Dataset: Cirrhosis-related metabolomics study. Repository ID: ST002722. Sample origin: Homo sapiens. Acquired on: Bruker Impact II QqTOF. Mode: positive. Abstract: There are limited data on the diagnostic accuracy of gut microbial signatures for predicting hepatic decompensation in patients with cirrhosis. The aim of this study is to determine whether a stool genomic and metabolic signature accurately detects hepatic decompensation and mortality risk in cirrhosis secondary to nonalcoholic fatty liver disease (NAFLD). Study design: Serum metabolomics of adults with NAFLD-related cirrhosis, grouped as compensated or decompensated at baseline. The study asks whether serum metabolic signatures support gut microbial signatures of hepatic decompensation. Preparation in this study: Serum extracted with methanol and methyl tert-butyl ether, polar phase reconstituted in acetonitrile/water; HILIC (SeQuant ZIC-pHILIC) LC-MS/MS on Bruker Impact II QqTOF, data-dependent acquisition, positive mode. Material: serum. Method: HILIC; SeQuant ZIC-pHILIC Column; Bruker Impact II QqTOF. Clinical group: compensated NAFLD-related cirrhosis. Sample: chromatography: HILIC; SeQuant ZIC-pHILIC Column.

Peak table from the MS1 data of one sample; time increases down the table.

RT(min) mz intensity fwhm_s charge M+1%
31.40 364.047 4.4e2 10 - -
31.43 376.342 6.6e2 13 - -
31.43 345.207 4.8e2 14 - -
31.43 229.199 6.8e2 29 - -
31.43 391.285 5.5e2 23 - -
31.48 340.036 8.1e2 100 - -
31.48 255.195 5.6e2 14 - -
31.48 199.098 6.3e2 17 - -
31.48 342.301 5.2e2 5 - -
31.49 113.060 8.0e2 21 - -
31.49 115.087 4.9e2 16 - -
31.52 133.105 5.4e2 15 - -
31.53 416.219 9.1e2 5 - -
31.53 89.060 4.8e2 13 - -
31.53 241.215 4.7e2 4 - -
31.55 153.067 7.0e2 20 - -
31.55 115.069 5.7e2 7 - -
31.55 628.382 5.0e2 3 - -
31.55 682.488 4.9e2 5 - -
31.56 239.148 5.2e2 17 - -
31.58 364.044 4.9e2 6 - -
31.58 102.128 5.4e2 11 - -
31.61 128.026 6.8e2 4 - -
31.62 119.088 7.1e2 30 - -
31.62 210.088 6.9e2 43 - -
31.62 147.114 6.8e2 25 - -
31.62 211.170 6.2e2 57 - -
31.62 123.082 5.9e2 8 - -
31.63 314.271 6.3e2 9 - -
31.63 241.180 5.3e2 20 - -
31.66 115.112 1.2e3 120 - -
31.66 100.076 8.0e2 8 - -
31.66 152.082 5.6e2 17 - -
31.67 433.242 8.7e2 34 - -
31.67 297.242 8.1e2 42 - -
31.67 255.196 3.9e2 6 - -
31.69 163.133 7.4e2 11 - -
31.69 339.328 5.1e2 12 - -
31.70 313.273 4.7e2 8 - -
31.76 73.065 7.3e2 47 - -
31.76 255.232 5.8e2 14 - -
31.76 376.344 5.5e2 17 - -
31.76 345.207 5.0e2 11 - -
31.76 364.048 5.0e2 10 - -
31.78 283.262 9.6e2 13 - -
31.78 723.939 7.3e2 34 - -
31.78 420.333 5.8e2 6 - -
31.78 758.572 5.3e2 45 - -
31.78 200.166 5.0e2 21 - -
31.78 97.065 4.1e2 10 - -
31.79 137.072 5.2e2 26 - -
31.82 331.285 1.1e3 39 - -
31.83 311.200 9.4e2 36 - -
31.83 168.072 5.7e2 11 - -
31.83 89.071 5.4e2 5 - -
31.85 251.185 5.4e2 15 - -
31.87 102.128 5.7e2 12 - -
31.88 113.060 7.0e2 9 - -
31.90 115.071 7.7e2 19 - -
31.90 115.086 5.4e2 10 - -
31.90 240.053 4.7e2 7 - -
31.94 159.066 7.3e2 33 - -
31.94 345.204 6.7e2 10 - -
31.94 391.283 4.8e2 9 - -
31.94 181.072 4.7e2 9 - -
31.95 281.248 5.3e2 7 - -
31.95 251.991 4.3e2 5 - -
31.98 239.149 6.5e2 20 - -
31.99 128.083 7.5e2 7 - -
32.02 339.346 7.0e2 6 - -
32.03 269.212 8.1e2 32 - -
32.03 133.106 4.7e2 13 - -
32.05 155.108 5.2e2 6 - -
32.06 115.087 4.6e2 4 - -
32.07 696.927 6.7e2 40 - -
32.07 682.484 5.5e2 14 - -
32.08 213.149 5.3e2 8 - -
32.08 416.216 9.4e2 60 - -
32.08 297.242 7.4e2 33 - -
32.08 255.196 5.9e2 21 - -
32.08 382.083 5.7e2 44 - -
32.08 286.238 3.9e2 5 - -
32.11 313.142 1.6e3 6 - -
32.14 376.343 6.4e2 39 - -
32.14 251.989 5.6e2 13 - -
32.14 128.027 5.4e2 17 - -
32.14 113.071 4.1e2 12 - -
32.14 345.204 5.3e2 3 - -
32.16 347.197 8.2e2 91 - -
32.16 141.115 7.2e2 39 - -
32.16 433.240 6.7e2 23 - -
32.16 255.233 5.0e2 10 - -
32.17 664.462 6.7e2 16 - -
32.17 153.066 5.2e2 13 - -
32.20 314.270 5.4e2 31 - -
32.20 325.311 1.0e3 41 - -
32.20 244.191 6.9e2 42 - -
32.20 229.200 6.7e2 21 - -
32.20 113.060 6.1e2 15 - -
32.20 339.329 5.3e2 17 - -
32.20 117.092 5.1e2 10 - -
32.22 172.134 6.9e2 24 - -
32.22 168.073 5.8e2 8 - -
32.24 329.210 6.0e2 8 - -
32.24 241.180 5.8e2 12 - -
32.24 133.105 5.8e2 13 - -
32.24 181.073 4.9e2 11 - -
32.29 159.067 5.3e2 6 - -
32.31 345.207 6.0e2 7 - -
32.31 229.199 5.2e2 30 - -
32.31 162.077 4.8e2 5 - -
32.31 89.060 4.1e2 11 - -
32.32 283.263 9.7e2 63 - -
32.32 364.048 7.3e2 49 - -
32.32 239.149 6.6e2 8 - -
32.32 296.115 4.4e2 7 - -
32.34 154.062 1.0e3 37 - -
32.34 110.060 4.8e2 35 - -
32.35 117.092 6.0e2 7 - -
32.35 200.166 5.3e2 7 - -
32.35 89.071 5.3e2 11 - -
32.37 113.061 8.1e2 7 - -
32.37 141.114 7.6e2 12 - -
32.37 255.196 7.3e2 14 - -
32.37 73.065 7.1e2 28 - -
32.37 163.133 4.4e2 16 - -
32.41 155.107 6.3e2 15 - -
32.42 629.379 4.1e2 6 - -
32.43 344.228 4.2e2 5 - -
32.43 238.076 3.7e2 7 - -
32.45 329.209 6.1e2 10 - -
32.46 153.067 5.9e2 15 - -
32.49 255.232 7.9e2 11 - -
32.49 391.284 5.5e2 14 - -
32.49 101.060 5.2e2 8 - -
32.50 297.277 8.8e2 12 - -
32.50 155.108 5.2e2 7 - -
32.53 283.228 5.7e2 6 - -
32.53 128.082 6.0e2 15 - -
32.53 382.085 5.6e2 4 - -
32.56 758.570 7.5e2 40 - -
32.56 115.087 5.2e2 28 - -
32.56 229.199 5.2e2 30 - -
32.56 241.217 4.5e2 9 - -
32.56 682.486 4.1e2 8 - -
32.58 172.134 4.6e2 5 - -
32.59 162.076 5.4e2 11 - -
32.61 136.062 8.7e2 127 - -
32.61 420.332 7.5e2 49 - -
32.61 345.206 7.1e2 16 - -
32.61 141.115 6.9e2 56 - -
32.61 391.285 5.0e2 18 - -
32.63 315.232 1.1e3 115 - -
32.63 723.936 6.8e2 32 - -
32.63 348.311 5.3e2 19 - -
32.63 163.133 5.0e2 10 - -
32.67 297.243 7.7e2 24 - -
32.68 119.088 9.2e2 76 - -
32.68 426.211 6.2e2 8 - -
32.68 137.072 5.5e2 39 - -
32.68 244.191 5.0e2 21 - -
32.70 240.053 6.0e2 18 - -
32.74 211.169 6.5e2 24 - -
32.74 419.318 5.7e2 25 - -
32.75 117.092 6.4e2 12 - -
32.81 168.076 5.0e2 7 - -
32.83 255.231 6.1e2 22 - -
32.85 269.247 7.8e2 39 - -
32.86 416.216 1.1e3 69 - -
32.86 147.114 6.6e2 53 - -
32.86 153.067 5.1e2 30 - -
32.86 426.216 5.1e2 8 - -
32.87 340.037 6.0e2 15 - -
32.87 143.083 4.3e2 12 - -
32.92 110.061 5.7e2 6 - -
32.92 244.191 5.0e2 13 - -
32.96 128.082 6.6e2 11 - -
32.97 193.146 4.0e2 6 - -
33.00 152.082 7.6e2 63 - -
33.00 171.102 5.7e2 28 - -
33.00 309.229 4.6e2 6 - -
33.01 682.484 4.5e2 8 - -
33.02 345.207 7.1e2 14 - -
33.02 758.576 4.4e2 13 - -
33.03 168.070 6.4e2 14 - -
33.03 147.114 6.3e2 13 - -
33.06 101.060 4.5e2 6 - -
33.07 364.049 6.2e2 9 - -
33.09 696.927 5.9e2 54 - -
33.09 682.484 4.5e2 8 - -
33.11 162.077 5.6e2 16 - -
33.11 113.072 4.5e2 14 - -
33.11 145.135 9.3e2 49 - -
33.11 314.148 6.4e2 27 - -
33.11 723.938 6.2e2 37 - -
33.11 296.115 4.9e2 7 - -
33.13 115.071 9.1e2 59 - -
33.13 128.027 6.9e2 49 - -
33.13 426.210 5.4e2 10 - -
33.14 136.063 7.6e2 25 - -
